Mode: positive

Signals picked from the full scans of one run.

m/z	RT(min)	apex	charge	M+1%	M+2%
280.235	11.70	5.1e0	-	-	-
101.011	11.70	4.1e0	-	-	-
117.059	11.70	2.0e0	-	-	-
139.992	11.71	3.8e1	-	-	-
353.273	11.71	3.2e1	-	-	-
507.280	11.71	1.7e1	-	-	-
279.242	11.72	3.2e1	-	-	-
112.517	11.73	1.7e1	-	-	-
112.953	11.73	7.2e0	-	-	-
533.358	11.74	3.0e0	-	-	-
201.018	11.74	2.0e0	-	-	-
141.003	11.75	2.2e1	-	-	-
165.988	11.75	1.3e1	-	-	-
101.073	11.75	1.3e1	-	-	-
103.956	11.75	2.0e0	-	-	-
100.014	11.75	1.1e1	-	-	-
538.299	11.75	5.1e0	-	-	-
184.989	11.76	3.0e1	-	-	-
579.302	11.76	2.1e1	-	-	-
145.958	11.76	1.6e1	-	-	-
139.026	11.76	6.1e0	-	-	-
115.971	11.77	2.3e1	-	-	-
433.247	11.78	1.2e1	-	-	-
223.994	11.78	1.2e1	-	-	-
522.293	11.79	2.4e1	-	-	-
110.519	11.80	6.1e0	-	-	-
301.212	11.80	3.0e0	-	-	-
137.968	11.81	9.1e0	-	-	-
158.003	11.81	9.1e0	-	-	-
111.523	11.82	3.1e1	-	-	-
114.018	11.82	5.1e0	-	-	-
112.520	11.83	2.1e1	-	-	-
241.895	11.83	1.7e1	-	-	-
336.282	11.83	8.1e0	-	-	-
284.913	11.84	8.1e0	-	-	-
100.955	11.84	5.1e0	-	-	-
186.968	11.85	3.6e1	-	-	-
143.964	11.86	2.9e1	-	-	-
138.981	11.86	1.0e1	-	-	-
415.219	11.86	7.1e0	-	-	-
435.229	11.86	2.0e0	-	-	-
119.954	11.86	2.0e0	-	-	-
139.991	11.86	3.9e1	-	-	-
112.965	11.86	1.2e1	-	-	-
163.997	11.86	6.1e0	-	-	-
102.126	11.86	5.5e0	-	-	-
579.290	11.86	5.1e0	-	-	-
171.145	11.86	5.1e0	-	-	-
129.046	11.86	3.3e0	-	-	-
113.021	11.87	1.8e1	-	-	-
144.989	11.88	6.1e0	-	-	-
308.904	11.88	2.0e0	-	-	-
100.016	11.89	1.3e1	-	-	-
105.965	11.89	3.0e0	-	-	-
528.422	11.90	2.3e1	-	-	-
112.522	11.90	1.4e1	-	-	-
490.280	11.90	4.1e0	-	-	-
113.969	11.91	3.9e1	-	-	-
140.997	11.91	1.9e1	-	-	-
140.957	11.91	6.7e0	-	-	-
143.006	11.91	5.1e0	-	-	-
113.966	11.92	4.0e1	-	-	-
143.964	11.92	2.8e1	-	-	-
423.335	11.92	2.7e1	-	-	-
213.894	11.92	5.1e0	-	-	-
124.966	11.92	3.0e0	-	-	-
454.379	11.92	2.6e1	-	-	-
533.390	11.92	8.1e0	-	-	-
274.899	11.92	3.0e0	-	-	-
396.344	11.93	3.7e1	-	-	-
489.355	11.93	2.6e1	-	-	-
402.301	11.93	2.0e1	-	-	-
291.258	11.93	1.8e1	-	-	-
279.121	11.93	3.0e0	-	-	-
291.262	11.94	2.7e1	-	-	-
115.966	11.94	2.5e1	-	-	-
352.327	11.94	1.0e1	-	-	-
124.960	11.94	7.1e0	-	-	-
109.025	11.94	6.1e0	-	-	-
163.991	11.94	5.1e0	-	-	-
109.520	11.94	5.1e0	-	-	-
523.298	11.94	5.1e0	-	-	-
445.324	11.95	3.7e1	-	-	-
424.370	11.95	2.7e1	-	-	-
380.336	11.97	3.9e1	-	-	-
100.512	11.97	3.2e1	-	-	-
484.397	11.98	3.2e1	-	-	-
469.386	11.98	7.0e0	-	-	-
425.373	11.98	6.1e0	-	-	-
101.073	11.99	8.1e0	-	-	-
284.915	11.99	5.1e0	-	-	-
145.960	12.00	1.6e1	-	-	-
117.962	12.00	1.6e1	-	-	-
579.307	12.00	1.4e1	-	-	-
100.013	12.00	1.2e1	-	-	-
542.446	12.00	5.1e0	-	-	-
100.509	12.01	3.9e1	-	-	-
528.425	12.01	1.9e1	-	-	-
455.381	12.01	1.0e1	-	-	-
457.269	12.01	2.0e0	-	-	-
110.021	12.02	3.5e1	-	-	-
391.283	12.02	3.0e0	-	-	-
114.978	12.03	6.1e0	-	-	-
102.132	12.03	6.1e0	-	-	-
440.361	12.03	3.3e1	-	-	-
455.296	12.03	1.4e1	-	-	-
100.960	12.03	5.1e0	-	-	-
433.243	12.04	1.8e1	-	-	-
277.182	12.04	1.5e1	-	-	-
153.989	12.04	6.1e0	-	-	-
111.523	12.05	3.2e1	-	-	-
113.018	12.05	2.3e1	-	-	-
144.993	12.05	1.1e1	-	-	-
322.310	12.05	9.1e0	-	-	-
153.967	12.05	6.1e0	-	-	-
102.504	12.05	4.1e0	-	-	-
122.967	12.05	3.0e0	-	-	-
250.867	12.05	3.0e0	-	-	-
441.371	12.06	1.5e1	-	-	-
117.965	12.06	1.0e1	-	-	-
108.968	12.06	3.0e0	-	-	-
319.238	12.06	2.0e0	-	-	-
396.334	12.07	3.0e1	-	-	-
143.964	12.07	2.6e1	-	-	-
437.331	12.07	5.1e0	-	-	-
469.414	12.07	3.0e0	-	-	-
126.967	12.08	6.1e0	-	-	-
184.991	12.08	3.0e1	-	-	-
141.000	12.08	2.6e1	-	-	-
484.387	12.08	2.4e1	-	-	-
286.910	12.08	6.1e0	-	-	-
440.370	12.09	3.4e1	-	-	-
101.073	12.09	9.7e0	-	-	-
313.918	12.09	9.1e0	-	-	-
111.984	12.10	1.5e1	-	-	-
394.357	12.10	1.4e1	-	-	-
114.020	12.11	7.1e0	-	-	-
503.360	12.12	5.1e0	-	-	-
359.240	12.13	3.0e0	-	-	-
100.012	12.14	1.7e1	-	-	-
522.359	12.14	3.6e1	1	28	-
366.333	12.14	3.2e1	-	-	-
416.308	12.14	6.1e0	-	-	-
383.285	12.14	2.0e0	-	-	-
468.389	12.15	1.1e1	-	-	-
130.010	12.15	7.1e0	-	-	-
243.889	12.16	1.5e1	-	-	-
365.810	12.16	2.0e0	-	-	-
145.957	12.17	1.3e1	-	-	-
131.531	12.17	3.0e0	-	-	-
101.009	12.17	3.0e0	-	-	-
117.961	12.18	1.0e1	-	-	-
242.883	12.18	3.0e0	-	-	-
111.521	12.19	3.3e1	-	-	-
125.972	12.19	1.1e1	-	-	-
153.957	12.19	7.1e0	-	-	-
358.270	12.19	7.1e0	-	-	-
196.019	12.19	3.6e0	-	-	-
109.976	12.19	2.0e0	-	-	-
101.510	12.19	7.4e0	-	-	-
485.381	12.20	7.1e0	-	-	-
109.021	12.20	5.1e0	-	-	-
172.998	12.20	4.1e0	-	-	-
424.366	12.21	2.3e1	-	-	-
149.952	12.22	8.2e0	-	-	-
101.013	12.22	8.1e0	-	-	-
102.017	12.22	4.5e0	-	-	-
112.520	12.23	2.2e1	-	-	-
145.961	12.23	1.6e1	-	-	-
142.989	12.24	9.4e0	-	-	-
245.879	12.24	4.2e0	-	-	-
547.418	12.24	3.0e0	-	-	-
115.966	12.24	2.4e1	-	-	-
579.297	12.24	9.1e0	-	-	-
141.989	12.25	2.0e1	-	-	-
100.015	12.25	1.3e1	-	-	-
111.978	12.26	9.4e0	-	-	-
438.379	12.26	6.1e0	-	-	-
493.156	12.26	2.0e0	-	-	-
140.953	12.27	9.4e0	-	-	-
108.962	12.27	4.1e0	-	-	-
100.967	12.27	3.0e0	-	-	-
349.296	12.28	9.5e0	-	-	-
126.966	12.28	8.0e0	-	-	-
113.517	12.28	3.0e0	-	-	-
143.963	12.29	3.5e1	-	-	-
165.988	12.29	1.1e1	-	-	-
144.985	12.30	1.0e1	-	-	-
137.971	12.30	1.1e1	-	-	-
127.973	12.30	3.0e0	-	-	-
101.074	12.31	1.0e1	-	-	-
102.129	12.32	6.1e0	-	-	-
117.969	12.33	1.1e1	-	-	-
101.969	12.33	5.1e0	-	-	-
590.577	12.33	3.0e0	-	-	-
111.984	12.34	8.3e0	-	-	-
128.958	12.35	1.6e1	-	-	-
102.034	12.35	5.1e0	-	-	-
102.509	12.35	4.1e0	-	-	-
113.968	12.35	3.4e1	-	-	-
165.990	12.35	1.4e1	-	-	-
645.501	12.35	2.0e0	-	-	-
111.522	12.36	3.6e1	-	-	-
313.901	12.36	6.1e0	-	-	-
280.903	12.36	2.0e0	-	-	-
114.020	12.37	6.3e0	-	-	-
109.978	12.37	3.0e0	-	-	-
243.898	12.38	1.8e1	-	-	-
160.990	12.39	3.0e0	-	-	-
100.015	12.40	9.6e0	-	-	-
101.009	12.40	7.1e0	-	-	-
187.983	12.40	3.6e0	-	-	-
299.918	12.40	2.0e0	-	-	-
182.976	12.41	2.2e1	-	-	-
600.484	12.41	8.4e0	-	-	-
561.420	12.41	4.1e0	-	-	-
165.992	12.41	2.0e1	-	-	-
102.137	12.41	7.1e0	-	-	-
130.008	12.41	5.5e0	-	-	-
522.359	12.43	3.9e1	-	-	-
128.953	12.45	1.7e1	-	-	-
144.982	12.45	9.1e0	-	-	-
112.520	12.46	2.2e1	-	-	-
112.957	12.46	1.0e1	-	-	-
278.898	12.46	3.0e0	-	-	-
280.174	12.46	3.0e0	-	-	-
115.969	12.47	2.4e1	-	-	-
117.964	12.47	1.3e1	-	-	-
245.875	12.47	7.1e0	-	-	-
140.954	12.48	1.0e1	-	-	-
137.974	12.49	1.6e1	-	-	-
468.404	12.49	9.1e0	-	-	-
167.996	12.49	3.0e0	-	-	-
102.128	12.50	5.1e0	-	-	-
539.437	12.51	4.1e0	-	-	-
108.962	12.52	6.1e0	-	-	-
522.375	12.52	2.1e1	-	-	-
283.223	12.52	3.0e0	-	-	-
142.994	12.53	1.2e1	-	-	-
109.520	12.53	4.1e0	-	-	-
111.523	12.54	3.5e1	-	-	-
128.958	12.54	2.0e1	-	-	-
556.449	12.54	1.0e1	-	-	-
523.352	12.54	8.1e0	-	-	-
141.990	12.55	2.0e1	-	-	-
165.994	12.55	1.5e1	-	-	-
113.019	12.56	2.2e1	-	-	-
101.967	12.56	5.1e0	-	-	-
145.957	12.57	1.7e1	-	-	-
125.966	12.57	1.3e1	-	-	-
117.965	12.59	1.0e1	-	-	-
126.974	12.59	7.1e0	-	-	-
124.961	12.59	6.1e0	-	-	-
529.260	12.59	2.0e0	-	-	-
100.014	12.60	1.3e1	-	-	-
130.970	12.61	1.4e1	-	-	-
188.986	12.61	6.1e0	-	-	-
108.519	12.61	3.0e0	-	-	-
153.133	12.61	3.0e0	-	-	-
112.518	12.62	2.1e1	-	-	-
407.341	12.62	6.1e0	-	-	-
114.013	12.62	5.1e0	-	-	-
127.970	12.62	2.0e0	-	-	-
137.964	12.63	1.1e1	-	-	-
483.428	12.63	2.0e0	-	-	-
110.021	12.63	3.1e1	-	-	-
279.165	12.63	9.1e0	-	-	-
113.514	12.63	4.1e0	-	-	-
114.962	12.63	4.1e0	-	-	-
108.020	12.63	3.0e0	-	-	-
473.355	12.64	2.3e1	-	-	-
101.960	12.64	2.0e0	-	-	-
110.513	12.66	4.1e0	-	-	-
111.521	12.67	3.9e1	-	-	-
156.992	12.67	1.2e1	-	-	-
139.029	12.67	4.1e0	-	-	-
223.988	12.68	2.0e1	-	-	-
102.129	12.68	6.1e0	-	-	-
489.287	12.68	5.1e0	-	-	-
114.019	12.68	8.6e0	-	-	-
435.259	12.68	3.0e0	-	-	-
163.999	12.69	6.1e0	-	-	-
111.653	12.69	2.0e0	-	-	-
145.959	12.70	1.4e1	-	-	-
140.953	12.70	1.0e1	-	-	-
495.421	12.70	4.2e0	-	-	-
101.012	12.71	8.1e0	-	-	-
113.518	12.71	3.0e0	-	-	-
137.969	12.72	1.6e1	-	-	-
509.297	12.72	1.6e1	-	-	-
380.336	12.72	4.1e0	-	-	-
241.893	12.74	1.7e1	-	-	-
512.405	12.74	9.1e0	-	-	-
286.901	12.74	8.1e0	-	-	-
469.128	12.74	3.0e0	-	-	-
111.849	12.74	2.0e0	-	-	-
313.907	12.74	1.0e1	-	-	-
340.364	12.74	7.1e0	-	-	-
102.012	12.74	3.0e0	-	-	-
141.961	12.75	3.4e1	-	-	-
113.963	12.75	2.6e1	-	-	-
115.966	12.76	2.7e1	-	-	-
158.967	12.77	3.6e1	-	-	-
112.521	12.77	2.6e1	-	-	-
102.092	12.77	4.1e0	-	-	-
263.240	12.77	3.0e0	-	-	-
145.956	12.78	2.0e1	-	-	-
142.990	12.78	1.3e1	-	-	-
582.613	12.78	2.0e0	-	-	-
101.014	12.79	8.1e0	-	-	-
367.810	12.79	3.0e0	-	-	-
407.342	12.79	1.0e1	-	-	-
128.955	12.80	1.6e1	-	-	-
430.316	12.80	9.1e0	-	-	-
408.394	12.80	8.1e0	-	-	-
187.970	12.80	5.1e0	-	-	-
111.521	12.81	3.7e1	-	-	-
127.964	12.81	3.0e0	-	-	-
445.841	12.81	2.0e0	-	-	-
101.072	12.82	1.2e1	-	-	-
109.027	12.82	4.1e0	-	-	-
130.965	12.83	1.1e1	-	-	-
167.988	12.83	5.1e0	-	-	-
101.510	12.84	7.1e0	-	-	-
108.966	12.84	6.1e0	-	-	-
111.886	12.84	2.0e0	-	-	-
151.983	12.85	8.1e0	-	-	-
125.968	12.85	8.1e0	-	-	-
531.282	12.85	6.6e0	-	-	-
101.970	12.85	6.1e0	-	-	-
386.297	12.85	4.1e0	-	-	-
158.964	12.85	3.5e1	-	-	-
128.952	12.85	1.7e1	-	-	-
223.992	12.85	1.6e1	-	-	-
100.016	12.86	1.4e1	-	-	-
101.010	12.86	8.0e0	-	-	-
295.896	12.86	4.1e0	-	-	-
243.891	12.87	2.1e1	-	-	-
154.966	12.87	8.1e0	-	-	-
509.305	12.88	1.1e1	-	-	-
124.959	12.88	7.1e0	-	-	-
340.366	12.88	4.1e0	-	-	-
454.399	12.88	2.0e0	-	-	-
145.957	12.90	1.6e1	-	-	-
284.924	12.90	1.5e1	-	-	-
149.026	12.90	7.8e0	-	-	-
125.969	12.90	6.8e0	-	-	-
438.379	12.90	6.1e0	-	-	-
149.020	12.90	1.1e1	-	-	-
295.896	12.90	4.1e0	-	-	-
155.962	12.90	3.6e0	-	-	-
153.127	12.90	3.0e0	-	-	-
113.018	12.92	2.4e1	-	-	-
393.812	12.92	4.1e0	-	-	-
139.024	12.92	4.0e0	-	-	-
205.197	12.92	3.0e0	-	-	-
113.969	12.93	2.7e1	-	-	-
112.520	12.93	2.2e1	-	-	-
242.898	12.93	8.1e0	-	-	-
113.058	12.93	3.0e0	-	-	-
165.995	12.94	1.8e1	-	-	-
128.956	12.94	1.6e1	-	-	-
424.379	12.94	1.0e1	-	-	-
109.021	12.94	3.0e0	-	-	-
127.975	12.94	3.0e0	-	-	-
562.209	12.94	2.0e0	-	-	-
241.889	12.95	2.2e1	-	-	-
196.003	12.95	8.1e0	-	-	-
340.375	12.95	6.1e0	-	-	-
109.972	12.95	5.1e0	-	-	-
337.284	12.96	2.8e1	-	-	-
117.968	12.96	1.0e1	-	-	-
111.827	12.96	5.1e0	-	-	-
109.109	12.96	3.0e0	-	-	-
101.072	12.96	1.4e1	-	-	-
386.326	12.96	5.1e0	-	-	-
115.969	12.97	2.8e1	-	-	-
137.965	12.98	9.1e0	-	-	-
126.972	12.98	6.1e0	-	-	-
171.145	12.98	3.2e0	-	-	-
144.985	12.99	1.6e1	-	-	-
110.524	13.00	5.9e0	-	-	-
100.412	13.00	2.0e0	-	-	-
149.026	13.01	7.1e0	-	-	-
114.018	13.01	7.1e0	-	-	-
102.511	13.01	4.1e0	-	-	-
108.026	13.01	3.0e0	-	-	-
413.260	13.01	2.0e0	-	-	-
142.992	13.02	1.8e1	-	-	-
113.019	13.03	2.6e1	-	-	-
678.475	13.04	3.0e0	-	-	-
145.959	13.05	2.0e1	-	-	-
102.091	13.05	5.1e0	-	-	-
103.958	13.05	5.1e0	-	-	-
164.008	13.05	5.1e0	-	-	-
609.671	13.05	2.0e0	-	-	-
159.971	13.06	6.1e0	-	-	-
140.996	13.07	2.6e1	-	-	-
100.014	13.07	1.6e1	-	-	-
185.995	13.07	8.1e0	-	-	-
